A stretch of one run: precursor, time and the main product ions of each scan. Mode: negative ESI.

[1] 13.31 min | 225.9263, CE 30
61.987 100,
225.926 65

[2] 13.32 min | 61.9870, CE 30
61.987 100

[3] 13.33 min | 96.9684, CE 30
63.885 2,
78.958 100,
96.968 14

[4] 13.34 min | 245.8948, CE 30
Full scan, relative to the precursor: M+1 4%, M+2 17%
61.987 100,
153.909 2,
199.901 45,
245.895 45

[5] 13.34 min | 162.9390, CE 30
61.987 100

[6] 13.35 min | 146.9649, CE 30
61.987 100

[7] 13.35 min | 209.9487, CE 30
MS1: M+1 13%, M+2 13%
61.987 100,
209.949 74

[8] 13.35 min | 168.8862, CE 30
61.987 10,
122.893 100

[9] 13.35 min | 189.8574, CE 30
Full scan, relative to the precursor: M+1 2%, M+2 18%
61.987 16,
143.864 100,
161.875 49,
189.857 16

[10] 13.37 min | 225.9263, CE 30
61.987 100,
225.926 58

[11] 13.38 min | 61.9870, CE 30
61.987 100

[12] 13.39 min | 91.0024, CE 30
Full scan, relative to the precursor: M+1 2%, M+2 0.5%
51.881 87,
57.237 100,
57.285 92,
68.623 99,
71.218 88

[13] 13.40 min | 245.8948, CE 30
61.987 100,
199.901 42,
245.895 36

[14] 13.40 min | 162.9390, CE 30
61.987 100

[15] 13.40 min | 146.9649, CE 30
61.987 100

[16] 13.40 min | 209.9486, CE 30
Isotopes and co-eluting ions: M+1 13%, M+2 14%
61.987 100,
209.949 71

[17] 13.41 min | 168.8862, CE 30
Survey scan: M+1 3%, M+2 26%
61.987 9,
122.893 100

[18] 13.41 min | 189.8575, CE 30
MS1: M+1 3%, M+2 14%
61.987 16,
143.864 100,
161.875 49,
189.857 14

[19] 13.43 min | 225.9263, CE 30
61.987 100,
217.252 2,
225.926 64

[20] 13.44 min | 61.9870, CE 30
61.987 100

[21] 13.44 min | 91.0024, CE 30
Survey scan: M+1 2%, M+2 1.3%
72.398 96,
82.892 100

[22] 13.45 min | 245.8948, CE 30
61.987 100,
199.901 34,
245.895 41

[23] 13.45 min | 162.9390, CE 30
61.987 100

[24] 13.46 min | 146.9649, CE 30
61.987 100

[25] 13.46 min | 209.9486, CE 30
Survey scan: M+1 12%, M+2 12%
61.987 100,
209.949 72

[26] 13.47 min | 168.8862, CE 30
61.987 9,
122.893 100

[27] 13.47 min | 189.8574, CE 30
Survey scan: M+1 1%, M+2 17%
61.987 17,
143.864 100,
161.875 46,
189.857 14

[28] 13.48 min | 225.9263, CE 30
61.987 100,
225.926 53

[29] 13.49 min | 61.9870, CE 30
61.987 100

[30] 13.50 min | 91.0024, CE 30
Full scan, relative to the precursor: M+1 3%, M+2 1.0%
73.618 100,
87.850 98

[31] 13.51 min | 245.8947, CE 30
61.987 100,
199.901 37,
245.895 37

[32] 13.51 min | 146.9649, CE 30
61.987 100

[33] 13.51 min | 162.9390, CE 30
61.987 100

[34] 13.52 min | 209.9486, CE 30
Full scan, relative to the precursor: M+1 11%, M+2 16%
61.987 100,
209.949 68

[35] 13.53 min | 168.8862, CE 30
61.987 8,
122.893 100

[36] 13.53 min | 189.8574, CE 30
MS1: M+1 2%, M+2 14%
61.987 15,
143.864 100,
161.875 48,
189.858 14

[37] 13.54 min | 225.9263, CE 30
61.987 100,
225.926 59

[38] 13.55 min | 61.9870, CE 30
61.987 100

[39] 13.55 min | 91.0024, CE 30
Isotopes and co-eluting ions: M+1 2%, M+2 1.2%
64.702 100,
71.008 95

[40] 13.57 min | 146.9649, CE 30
61.987 100

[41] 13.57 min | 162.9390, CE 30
61.987 100

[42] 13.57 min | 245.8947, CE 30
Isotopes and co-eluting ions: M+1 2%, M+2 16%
61.987 100,
199.901 38,
245.895 44

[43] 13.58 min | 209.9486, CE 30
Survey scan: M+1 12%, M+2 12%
61.987 100,
209.949 79

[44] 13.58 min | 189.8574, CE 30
61.987 18,
143.864 100,
161.875 50,
189.857 14

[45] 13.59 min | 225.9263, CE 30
61.987 100,
225.926 53

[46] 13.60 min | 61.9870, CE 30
61.987 100

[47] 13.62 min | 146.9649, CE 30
61.987 100

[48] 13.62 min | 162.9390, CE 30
61.987 100

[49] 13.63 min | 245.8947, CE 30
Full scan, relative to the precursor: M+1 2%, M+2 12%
61.987 100,
199.901 36,
218.262 2,
245.895 36

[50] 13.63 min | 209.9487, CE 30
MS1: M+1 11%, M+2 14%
61.987 100,
209.949 75

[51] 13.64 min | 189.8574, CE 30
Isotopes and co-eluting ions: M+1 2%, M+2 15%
61.987 18,
143.864 100,
161.875 49,
189.858 13

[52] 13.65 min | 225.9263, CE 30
61.987 100,
225.926 72

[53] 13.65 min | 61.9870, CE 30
61.987 100

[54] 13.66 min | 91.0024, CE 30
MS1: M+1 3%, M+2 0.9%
55.924 88,
89.027 100

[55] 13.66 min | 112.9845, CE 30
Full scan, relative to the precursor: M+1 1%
55.115 97,
57.381 78,
74.216 83,
85.029 86,
88.233 100

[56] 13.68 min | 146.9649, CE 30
61.987 100

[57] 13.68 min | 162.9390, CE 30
61.987 100

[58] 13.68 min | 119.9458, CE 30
56.451 6,
61.987 100,
62.866 6,
86.260 7,
116.593 5

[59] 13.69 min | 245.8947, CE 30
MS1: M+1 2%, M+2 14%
61.987 100,
199.901 39,
245.895 34

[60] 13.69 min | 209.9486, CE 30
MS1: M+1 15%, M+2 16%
61.987 100,
209.949 79

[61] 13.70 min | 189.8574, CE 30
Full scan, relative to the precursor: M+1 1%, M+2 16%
61.987 18,
143.864 100,
161.875 49,
189.857 15

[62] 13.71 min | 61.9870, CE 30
61.987 100

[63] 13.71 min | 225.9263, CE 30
61.987 100,
225.926 55

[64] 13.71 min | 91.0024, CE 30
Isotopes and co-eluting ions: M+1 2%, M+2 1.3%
53.574 96,
76.158 100

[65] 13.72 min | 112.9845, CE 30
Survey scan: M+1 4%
55.019 70,
55.891 75,
56.942 82,
57.075 77,
67.043 70,
69.958 86,
80.067 89,
89.046 100,
100.033 75,
108.997 71

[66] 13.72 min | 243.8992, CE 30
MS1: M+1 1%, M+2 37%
61.987 100,
151.913 2,
197.906 44,
213.794 4,
243.899 44

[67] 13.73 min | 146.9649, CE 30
61.987 100

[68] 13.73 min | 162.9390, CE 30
61.987 100,
116.920 2

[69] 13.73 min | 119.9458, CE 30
55.964 5,
61.987 100,
67.964 5,
81.107 5,
84.930 5

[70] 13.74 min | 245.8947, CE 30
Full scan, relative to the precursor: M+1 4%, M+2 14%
61.987 100,
199.901 39,
218.265 4,
245.895 35

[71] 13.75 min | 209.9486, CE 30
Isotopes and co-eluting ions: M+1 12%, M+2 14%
61.987 100,
209.949 74

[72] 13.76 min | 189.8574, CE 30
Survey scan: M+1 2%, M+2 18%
61.987 17,
143.864 100,
161.875 52,
189.857 12

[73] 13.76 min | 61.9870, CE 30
61.987 100

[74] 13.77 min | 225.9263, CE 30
61.987 100,
225.926 65

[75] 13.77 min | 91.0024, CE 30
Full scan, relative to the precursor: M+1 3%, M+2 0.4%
54.032 100,
66.837 82,
78.962 88,
82.694 95

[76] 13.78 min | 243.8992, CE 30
61.987 100,
197.906 40,
216.761 2,
243.899 39

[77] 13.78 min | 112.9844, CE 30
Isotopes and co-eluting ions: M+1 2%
52.393 100,
56.841 96,
65.377 83,
75.219 94

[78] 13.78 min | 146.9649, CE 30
61.987 100

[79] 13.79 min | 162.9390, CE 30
61.987 100,
116.920 3

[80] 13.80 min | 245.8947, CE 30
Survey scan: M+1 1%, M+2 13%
61.987 100,
199.901 37,
245.895 41

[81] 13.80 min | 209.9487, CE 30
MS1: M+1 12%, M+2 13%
61.987 100,
209.949 73

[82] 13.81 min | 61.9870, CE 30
61.987 100

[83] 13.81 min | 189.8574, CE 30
61.987 18,
143.864 100,
161.875 47,
189.857 14

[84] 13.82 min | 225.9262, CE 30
61.987 100,
225.926 65

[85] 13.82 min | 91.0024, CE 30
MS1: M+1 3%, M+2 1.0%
50.215 92,
54.831 93,
69.423 91,
75.269 100

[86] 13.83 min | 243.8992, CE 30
61.987 100,
197.906 43,
243.899 46

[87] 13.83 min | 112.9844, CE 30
66.243 89,
73.813 96,
81.632 100,
95.820 100

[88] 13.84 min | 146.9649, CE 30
61.987 100

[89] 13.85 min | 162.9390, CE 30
61.987 100

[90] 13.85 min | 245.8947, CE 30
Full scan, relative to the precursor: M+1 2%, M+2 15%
61.987 100,
199.901 40,
213.776 3,
213.801 8,
245.895 42

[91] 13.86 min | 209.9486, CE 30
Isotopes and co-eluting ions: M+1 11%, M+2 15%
61.987 100,
209.949 72

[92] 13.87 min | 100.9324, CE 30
59.013 43,
71.013 12,
73.028 85,
100.932 100

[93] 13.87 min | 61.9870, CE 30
61.987 100

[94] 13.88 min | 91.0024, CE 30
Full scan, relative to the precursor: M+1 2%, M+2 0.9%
50.017 81,
57.068 84,
71.070 100,
72.025 89,
74.902 97,
77.092 81,
81.909 93

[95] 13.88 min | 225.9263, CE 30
61.987 100,
225.926 59

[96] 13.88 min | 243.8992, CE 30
61.987 100,
151.913 2,
197.906 43,
243.899 44

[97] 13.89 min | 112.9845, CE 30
51.563 99,
68.995 100,
77.346 99,
79.102 94,
82.669 98,
94.098 92

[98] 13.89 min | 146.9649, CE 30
61.987 100

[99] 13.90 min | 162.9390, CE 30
61.987 100,
116.920 2

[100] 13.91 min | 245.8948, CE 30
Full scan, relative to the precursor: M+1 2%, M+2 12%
61.987 100,
199.901 41,
245.895 37

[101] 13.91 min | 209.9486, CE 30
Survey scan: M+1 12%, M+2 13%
61.987 100,
209.949 76

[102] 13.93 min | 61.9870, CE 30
61.987 100

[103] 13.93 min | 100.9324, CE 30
59.013 21,
73.028 80,
100.932 100

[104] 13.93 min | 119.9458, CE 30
54.498 6,
61.987 100

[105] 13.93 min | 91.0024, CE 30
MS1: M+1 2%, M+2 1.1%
53.206 100

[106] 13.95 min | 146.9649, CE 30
61.987 100

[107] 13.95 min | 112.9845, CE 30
57.137 81,
68.994 100,
83.363 93,
89.524 80

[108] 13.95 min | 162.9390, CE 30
61.987 100,
116.920 2

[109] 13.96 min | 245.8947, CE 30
61.987 100,
199.901 40,
245.895 45

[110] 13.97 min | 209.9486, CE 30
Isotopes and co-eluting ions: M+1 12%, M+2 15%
61.987 100,
209.949 79

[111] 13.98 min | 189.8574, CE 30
61.987 18,
143.864 100,
161.875 46,
189.858 15

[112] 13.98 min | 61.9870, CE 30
61.987 100

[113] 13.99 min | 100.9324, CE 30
59.012 33,
73.028 75,
100.932 100

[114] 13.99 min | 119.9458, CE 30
61.987 100,
95.512 5,
98.033 5

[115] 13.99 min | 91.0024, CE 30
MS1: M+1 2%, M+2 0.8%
63.296 99,
68.861 95,
75.310 97,
82.988 100

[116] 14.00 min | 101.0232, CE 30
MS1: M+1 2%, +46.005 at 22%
59.013 58,
69.944 13,
73.028 100,
76.913 14,
101.023 30

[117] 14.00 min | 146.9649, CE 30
61.987 100

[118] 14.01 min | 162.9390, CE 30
61.987 100,
116.919 2

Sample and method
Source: Arabidopsis thaliana
Instrument: Thermo Q Exactive HF hybrid Orbitrap
Material: plant tissue
Method: HILIC amide, negative mode
Dataset: Arabidopsis Nit1 knockout metabolomics
